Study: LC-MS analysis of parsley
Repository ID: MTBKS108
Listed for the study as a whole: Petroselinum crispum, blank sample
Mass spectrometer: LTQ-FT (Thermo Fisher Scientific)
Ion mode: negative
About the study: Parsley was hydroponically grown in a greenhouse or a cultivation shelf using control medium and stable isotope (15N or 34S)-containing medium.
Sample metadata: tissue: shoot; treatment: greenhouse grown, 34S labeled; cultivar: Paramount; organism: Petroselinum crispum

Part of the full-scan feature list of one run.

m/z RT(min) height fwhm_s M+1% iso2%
613.9141 45.92 4.3e4 9 - -
480.4576 45.92 4.0e4 15 - -
736.6864 45.92 3.5e4 28 - -
915.3521 45.92 2.7e4 13 - -
442.0194 45.92 2.7e4 15 - -
1257.3208 45.92 2.4e4 9 - -
373.1875 45.92 2.3e4 13 - -
409.2774 45.92 2.2e4 16 - -
1004.5676 45.92 1.9e4 24 - -
769.1912 45.96 8.5e4 31 99 -
798.2135 45.96 8.2e4 9 79 -
982.3302 45.96 2.7e4 43 - -
549.2562 45.99 4.2e4 13 28 -
1472.7204 45.99 3.2e4 11 - -
1473.0567 45.99 2.7e4 11 - -
609.1318 45.99 2.1e4 11 27 -
1264.9929 45.99 1.8e4 24 - -
981.3271 46.10 4.4e4 48 - -
526.2331 46.10 3.9e4 14 - -
995.2674 46.10 3.6e4 17 50 -
650.0499 46.10 3.6e4 16 - -
613.9355 46.10 3.1e4 29 - -
605.1882 46.10 2.8e4 21 - -
1169.3365 46.10 2.7e4 19 72 -
931.2530 46.10 2.1e4 22 - -
863.3196 46.15 9.8e4 12 38 -
626.1366 46.15 6.5e4 29 27 -
431.1564 46.15 4.9e4 15 17 -
1315.3411 46.15 3.7e4 29 179 -
1412.3730 46.15 2.5e4 24 - -
868.2178 46.15 2.4e4 24 45 -
1460.3945 46.15 2.2e4 20 - -
1460.0650 46.15 1.7e4 20 - -
669.2406 46.19 6.1e4 20 29 -
581.6258 46.19 4.1e4 26 - -
599.1178 46.19 4.0e4 33 - -
690.6765 46.19 2.7e4 15 - -
1381.3100 46.19 2.7e4 28 - -
480.4744 46.19 2.7e4 26 - -
1105.0586 46.19 2.2e4 52 - -
1343.3721 46.23 4.7e4 17 139 -
1061.2993 46.23 3.0e4 22 113 -
895.3811 46.23 2.2e4 13 - -
1409.2857 46.23 2.0e4 26 123 -
563.1252 46.27 5.5e4 29 - -
463.2190 46.27 5.4e4 15 - -
581.6346 46.27 5.0e4 15 - -
1175.3010 46.27 5.0e4 26 32 -
526.2463 46.27 4.7e4 10 - -
269.0460 46.27 4.5e4 41 - -
650.0668 46.27 4.2e4 22 - -
899.2834 46.27 3.9e4 22 32 -
613.9462 46.27 3.4e4 15 - -
480.4834 46.27 3.2e4 20 - -
841.4085 46.27 2.9e4 15 - -
552.5544 46.27 2.4e4 33 - -
442.0465 46.27 2.0e4 23 - -
875.3195 46.27 2.0e4 19 - -
1027.3666 46.27 1.9e4 12 - -
409.3028 46.27 1.8e4 33 - -
1130.2969 46.32 6.8e4 31 - -
909.2587 46.32 3.0e4 15 42 -
698.3688 46.32 2.7e4 56 - -
868.7194 46.32 2.6e4 26 - -
1217.3590 46.32 2.2e4 14 - -
511.2403 46.32 2.1e4 12 - -
877.2989 46.32 1.9e4 10 - -
465.2346 46.32 1.9e4 12 - -
383.1344 46.36 5.8e4 12 - -
1073.3741 46.36 3.2e4 12 42 -
653.2096 46.36 2.0e4 14 - -
563.1588 46.36 1.7e4 24 - -
859.2313 46.40 6.1e4 16 41 -
695.3500 46.40 5.6e4 16 29 -
831.2936 46.40 5.0e4 11 49 -
581.6176 46.40 4.0e4 11 - -
650.0445 46.40 3.6e4 9 - -
526.2352 46.40 3.6e4 29 - -
979.3111 46.40 2.9e4 20 45 -
709.2730 46.40 2.7e4 16 38 -
723.1416 46.40 2.5e4 16 38 -
1171.3527 46.40 2.4e4 14 56 -
736.7091 46.40 2.3e4 22 - -
893.3308 46.40 1.8e4 13 - -
850.0496 46.40 1.8e4 32 - -
1051.3319 46.43 6.5e4 13 49 -
871.1948 46.43 5.9e4 15 39 -
1341.3572 46.43 4.2e4 11 122 -
1173.3676 46.43 4.2e4 15 64 -
565.2298 46.43 4.0e4 17 31 -
609.2194 46.43 3.9e4 17 31 -
341.1246 46.43 3.7e4 15 - -
1037.3520 46.43 3.5e4 20 46 -
679.1523 46.43 2.8e4 13 38 -
607.2040 46.43 2.7e4 15 24 39
905.2729 46.43 1.9e4 11 - -
487.1828 46.47 9.0e4 17 24 -
781.1838 46.47 7.2e4 19 42 12
769.2563 46.47 4.1e4 11 39 -
1059.2821 46.47 4.0e4 11 112 -
677.3426 46.47 3.0e4 17 35 -
915.3158 46.47 2.9e4 13 42 -
827.2048 46.47 2.5e4 11 - -
613.9531 46.47 2.4e4 11 - -
801.2833 46.47 2.2e4 13 - -
597.1830 46.47 2.1e4 15 - -
851.2261 46.47 1.9e4 15 - -
983.3445 46.47 1.8e4 15 - -
801.2262 46.50 4.8e4 13 37 -
611.1987 46.50 3.6e4 17 29 -
839.2265 46.50 3.6e4 15 - -
615.1937 46.50 2.6e4 21 - -
841.2051 46.50 2.5e4 13 47 -
847.2337 46.50 2.3e4 17 - -
489.1985 46.54 8.3e4 17 21 -
427.1252 46.54 8.1e4 17 - -
465.2713 46.54 5.8e4 17 28 -
871.3246 46.54 5.5e4 10 36 -
429.1407 46.54 5.3e4 17 23 -
443.1929 46.54 4.4e4 15 20 -
769.3871 46.54 4.3e4 34 34 -
845.3104 46.54 3.1e4 15 39 -
859.2888 46.54 3.1e4 17 47 -
893.4035 46.54 2.8e4 15 44 -
1029.4195 46.54 2.5e4 15 56 -
767.2258 46.54 2.5e4 17 38 -
179.0718 46.54 2.3e4 19 - -
1425.3752 46.54 2.0e4 8 - -
719.1839 46.54 1.9e4 15 - -
565.1935 46.54 1.8e4 15 - -
847.3262 46.54 1.7e4 12 42 -
179.0712 46.57 3.0e4 19 - -
1142.2964 46.57 2.4e4 12 157 -
695.1471 46.57 1.9e4 17 - -
860.2207 46.61 6.0e4 15 72 -
1157.8038 46.61 4.5e4 19 29 -
881.2369 46.61 3.5e4 17 48 -
767.3713 46.61 3.4e4 21 34 -
650.0546 46.61 2.6e4 13 - -
613.9415 46.61 2.3e4 11 - -
736.7262 46.61 2.1e4 13 - -
1439.3739 46.61 1.8e4 6 92 -
1203.3055 46.64 8.4e4 19 58 24
693.2779 46.64 4.9e4 19 26 -
875.2256 46.64 4.7e4 13 47 -
581.6253 46.64 3.1e4 13 - -
480.4788 46.64 2.1e4 17 - -
552.5474 46.64 1.9e4 9 - -
691.2622 46.64 1.7e4 19 40 -
503.2535 46.64 1.7e4 11 - -
1011.2425 46.68 4.0e4 19 60 18
1172.3073 46.68 3.9e4 13 97 -
1011.3361 46.68 3.5e4 15 62 -
971.3058 46.68 2.1e4 13 - -
1025.3151 46.68 2.1e4 17 55 -
596.1594 46.68 1.8e4 17 - -
1454.3818 46.68 1.8e4 13 159 -
656.1473 46.72 3.1e4 17 32 -
1469.3854 46.72 2.7e4 11 145 -
526.2181 46.72 2.7e4 11 - -
650.0299 46.72 2.6e4 11 - -
1484.8925 46.72 2.3e4 9 53 -
1485.3943 46.72 2.0e4 9 - -
593.2815 46.72 1.8e4 29 - -
1223.2848 46.72 1.8e4 9 39 -
1137.3335 46.76 7.5e4 13 50 21
591.2663 46.76 6.5e4 17 31 -
1381.2634 46.76 1.9e4 27 - -
697.3654 46.79 6.9e4 22 - -
1005.2532 46.79 6.0e4 26 45 15
1107.3210 46.79 3.0e4 15 56 -
1199.3471 46.79 2.1e4 10 53 34
1013.3160 46.79 1.7e4 26 59 -
593.2091 46.82 8.6e4 12 24 -
703.2821 46.82 3.1e4 15 37 -
549.2199 46.82 2.8e4 15 26 -
931.2159 46.82 2.3e4 15 40 -
651.2676 46.82 2.0e4 39 43 -
367.1039 46.86 9.5e4 17 18 -
1033.2844 46.86 6.8e4 15 53 11
605.1883 46.86 4.9e4 17 38 -
901.2055 46.86 3.0e4 17 52 -
975.2431 46.86 2.7e4 15 - -
897.2678 46.86 2.5e4 29 51 -
325.0933 46.89 4.7e4 17 17 11
939.2785 46.89 3.4e4 13 43 -
931.4406 46.89 2.7e4 13 41 -
571.1679 46.89 1.9e4 43 - -
709.2728 46.89 1.9e4 17 31 -
1093.2695 46.89 1.9e4 8 - -
650.0230 46.89 1.8e4 17 - -
1229.2862 46.92 7.6e4 11 66 23
1135.2812 46.92 2.9e4 11 - -
911.2193 46.92 2.4e4 15 89 -
1331.2817 46.92 2.3e4 9 62 -
487.1828 46.92 2.2e4 20 35 -
526.2087 46.92 2.1e4 17 - -
651.1571 46.96 4.5e4 13 45 -
526.1995 46.96 2.1e4 9 - -
613.8960 46.96 1.8e4 11 - -
767.2046 46.96 1.7e4 15 40 -
1223.3032 47.00 3.6e4 9 146 -
633.2569 47.00 2.5e4 13 41 -
1259.7971 47.00 2.3e4 9 - -
926.2241 47.00 1.9e4 11 67 -
1405.3553 47.00 1.8e4 11 70 -
1289.3047 47.04 6.8e4 11 63 29
1083.3579 47.04 5.7e4 14 51 23
465.2711 47.04 2.6e4 16 - -
721.3690 47.04 2.0e4 18 - -
1059.4312 47.04 1.7e4 14 - -
963.2780 47.08 8.1e4 14 50 18
593.1377 47.08 4.7e4 18 - -
581.6108 47.08 2.6e4 37 - -
526.2242 47.08 2.6e4 12 - -
690.6642 47.08 1.9e4 24 - -
480.4655 47.08 1.8e4 39 - -
593.1666 47.11 2.3e4 22 - -
1233.2585 47.11 2.1e4 18 - -
581.6154 47.11 1.9e4 13 - -
507.2817 47.11 1.9e4 15 - -
1484.3892 47.15 1.0e5 13 137 -
299.0565 47.15 7.3e4 22 19 -
656.1470 47.15 4.9e4 18 24 -
565.3236 47.15 4.9e4 18 30 -
841.4080 47.15 4.9e4 26 42 -
1187.8143 47.19 2.9e4 13 - -
1172.3072 47.19 2.7e4 20 93 -
1469.3851 47.19 2.6e4 18 141 -
613.9124 47.19 2.3e4 33 - -
517.1932 47.19 2.0e4 17 - -
641.1630 47.22 4.3e4 22 - -
623.2559 47.22 3.9e4 17 24 -
629.1281 47.22 3.1e4 24 31 -
1223.2838 47.22 2.2e4 13 - -
690.6514 47.22 2.0e4 81 - -
639.1414 47.22 1.9e4 22 - -
1067.3632 47.26 2.1e4 14 46 -
1207.3722 47.26 1.8e4 8 53 -
1009.3204 47.29 7.0e4 21 46 -
623.1621 47.29 5.2e4 46 27 -
1073.3741 47.29 5.1e4 12 61 20
621.2405 47.29 4.7e4 14 28 -
575.2355 47.29 2.6e4 12 32 -
1051.3679 47.29 2.2e4 14 52 -
633.1830 47.33 4.3e4 16 36 -
783.3662 47.33 2.9e4 53 37 -
767.3711 47.33 2.7e4 25 - -
567.3393 47.33 2.3e4 23 33 -
371.1716 47.33 2.3e4 23 - -
447.0938 47.33 2.2e4 12 29 -
1041.2543 47.33 1.8e4 12 50 -
1085.3731 47.36 7.9e4 12 52 25
547.2802 47.36 3.6e4 14 23 20
927.4093 47.36 3.4e4 14 38 -
581.5994 47.36 3.1e4 39 - -
1127.2542 47.36 3.0e4 29 66 23
907.3821 47.36 1.9e4 12 - -
736.6882 47.36 1.8e4 27 - -
415.1615 47.36 1.7e4 18 - -
417.2135 47.39 5.5e4 12 21 -
899.4142 47.39 4.6e4 10 43 -
526.2066 47.39 2.6e4 10 - -
1055.3635 47.39 2.4e4 16 49 -
650.0157 47.39 2.3e4 19 - -
791.2780 47.39 2.2e4 16 37 -
489.1044 47.42 6.0e4 12 21 -
533.0945 47.42 4.6e4 16 37 -
835.3613 47.42 3.5e4 14 47 -
855.3880 47.42 3.5e4 18 37 -
801.4135 47.42 3.1e4 14 37 -
811.1946 47.42 2.7e4 18 59 -
627.2299 47.42 2.4e4 18 32 -
869.2367 47.42 2.3e4 14 - -
877.4083 47.42 2.1e4 14 51 -
885.3984 47.42 1.7e4 12 37 -
641.2095 47.46 2.7e4 18 47 -
1049.2434 47.49 9.7e4 14 50 15
1141.3649 47.49 9.3e4 13 55 15
781.1836 47.49 2.8e4 16 45 -
650.0252 47.49 2.7e4 10 - -
480.4575 47.49 2.1e4 35 - -
552.5246 47.49 2.0e4 35 - -
1123.3528 47.52 3.0e4 13 45 -
519.2088 47.52 2.7e4 16 28 -
1065.3117 47.52 2.7e4 15 60 -
649.1252 47.56 7.4e4 13 - -
605.1370 47.56 3.7e4 17 33 -
593.2822 47.56 2.7e4 31 32 -
1125.2750 47.56 2.5e4 15 61 -
526.2211 47.56 2.4e4 13 - -
613.9219 47.56 2.1e4 11 - -
1271.2975 47.56 1.8e4 11 83 -
1299.7932 47.60 7.9e4 13 43 -
974.2165 47.60 6.3e4 11 101 -
699.3449 47.60 5.8e4 13 37 -
1107.3577 47.60 4.9e4 15 53 20
475.1253 47.60 2.8e4 17 - -
1001.4461 47.60 2.4e4 31 54 -
1256.2931 47.60 2.2e4 9 128 -
931.2161 47.60 1.7e4 15 92 -
1067.3277 47.63 4.6e4 15 40 -
413.2186 47.63 2.4e4 29 - -
1215.2978 47.63 2.3e4 25 - -
747.1189 47.63 1.8e4 17 - -
661.2516 47.67 3.9e4 17 30 -
599.2564 47.67 3.6e4 15 24 -
1003.4622 47.67 3.4e4 34 - -
526.2032 47.67 2.3e4 13 - -
581.5904 47.67 2.3e4 11 - -
327.0349 47.67 2.1e4 25 - -
650.0130 47.67 2.1e4 15 - -
1137.2973 47.67 1.7e4 13 49 -
1099.2225 47.71 3.4e4 15 48 -
791.2413 47.71 2.5e4 15 45 -
781.3504 47.71 2.5e4 21 49 -
679.3552 47.71 2.2e4 28 - -
591.2664 47.74 8.5e4 14 25 -
487.1463 47.74 8.3e4 19 22 -
477.1045 47.74 6.1e4 16 25 -
623.2559 47.74 3.6e4 12 32 -
441.1771 47.74 2.5e4 12 - -
677.2667 47.74 2.2e4 25 31 -
487.1827 47.74 2.2e4 16 - -
531.1727 47.77 4.1e4 17 24 -
1004.4655 47.77 1.7e4 36 - -
821.2513 47.81 5.3e4 15 39 -
569.3549 47.81 3.5e4 14 31 -
531.2819 47.81 3.4e4 17 24 -
995.3054 47.81 2.4e4 12 60 -
1041.3102 47.84 3.7e4 10 45 18
575.2718 47.84 3.2e4 17 27 -
898.3632 47.87 9.3e4 11 40 12
373.1409 47.87 2.2e4 15 17 -
929.4247 47.91 8.2e4 27 40 -
661.2713 47.95 2.6e4 21 34 -
551.2719 47.95 2.5e4 17 33 -
650.0326 47.95 2.2e4 13 - -
995.2474 47.99 3.6e4 17 52 18
371.1715 48.02 1.0e5 17 19 -
591.3059 48.02 8.0e4 15 21 -
853.3724 48.02 4.1e4 19 35 -
903.2571 48.02 4.1e4 12 39 -
415.1614 48.02 3.9e4 15 19 -
831.3297 48.02 3.3e4 12 30 25
417.1771 48.02 3.0e4 17 24 -
549.1833 48.02 2.9e4 15 28 -
671.2561 48.02 2.6e4 15 35 -
785.3453 48.02 2.6e4 12 28 -
979.3099 48.02 1.7e4 15 58 -
491.2139 48.05 1.1e5 12 20 -
445.2085 48.05 5.2e4 12 18 -
899.3195 48.05 4.7e4 8 41 -
861.3772 48.05 2.2e4 12 40 -
1109.3898 48.05 1.9e4 8 73 -
479.2139 48.05 1.9e4 12 - -
887.3199 48.05 1.8e4 12 56 -
743.2559 48.05 1.8e4 10 - -
559.1676 48.08 9.1e4 13 24 -
679.1523 48.08 6.2e4 13 28 -
669.2405 48.08 4.6e4 13 38 -
635.1619 48.08 3.7e4 13 35 -
883.3826 48.08 3.5e4 13 34 -
581.6345 48.08 2.8e4 18 - -
526.2419 48.08 2.6e4 18 - -
473.1670 48.08 2.2e4 17 21 -
613.9478 48.08 2.2e4 6 - -
427.1612 48.08 2.2e4 15 - -
935.4355 48.08 1.8e4 13 - -
721.1262 48.12 8.3e4 13 41 -
519.2090 48.12 5.3e4 13 25 -
681.3710 48.12 3.9e4 13 32 -
865.1948 48.12 3.8e4 9 83 -
927.4089 48.12 3.8e4 20 - -
1065.3118 48.15 8.6e4 16 64 -
1121.3008 48.15 8.2e4 14 - -
1095.3588 48.15 4.7e4 12 59 -
545.1311 48.15 4.1e4 12 36 -
581.6248 48.15 3.9e4 22 - -
1190.2707 48.15 3.3e4 7 119 -
526.2321 48.15 3.2e4 20 - -
650.0484 48.15 3.1e4 18 - -
1123.3525 48.15 3.0e4 10 59 -
1173.3327 48.15 3.0e4 12 - -
687.2510 48.15 2.8e4 10 - -
613.9366 48.15 2.6e4 20 - -
690.6757 48.15 2.5e4 13 - -
480.4750 48.15 2.3e4 16 - -
736.7186 48.15 2.2e4 13 - -
1063.2957 48.15 2.1e4 13 - -
552.5432 48.15 2.1e4 13 - -
1093.3427 48.20 3.8e4 12 41 -
606.1411 48.20 3.2e4 46 - -
465.1988 48.20 1.7e4 12 - -
581.6065 48.25 5.8e4 77 - -
605.1335 48.25 4.4e4 16 - -
526.2236 48.25 4.4e4 8 - -
650.0351 48.25 4.3e4 36 - -
613.9270 48.25 3.6e4 28 - -
736.7045 48.25 2.9e4 26 - -
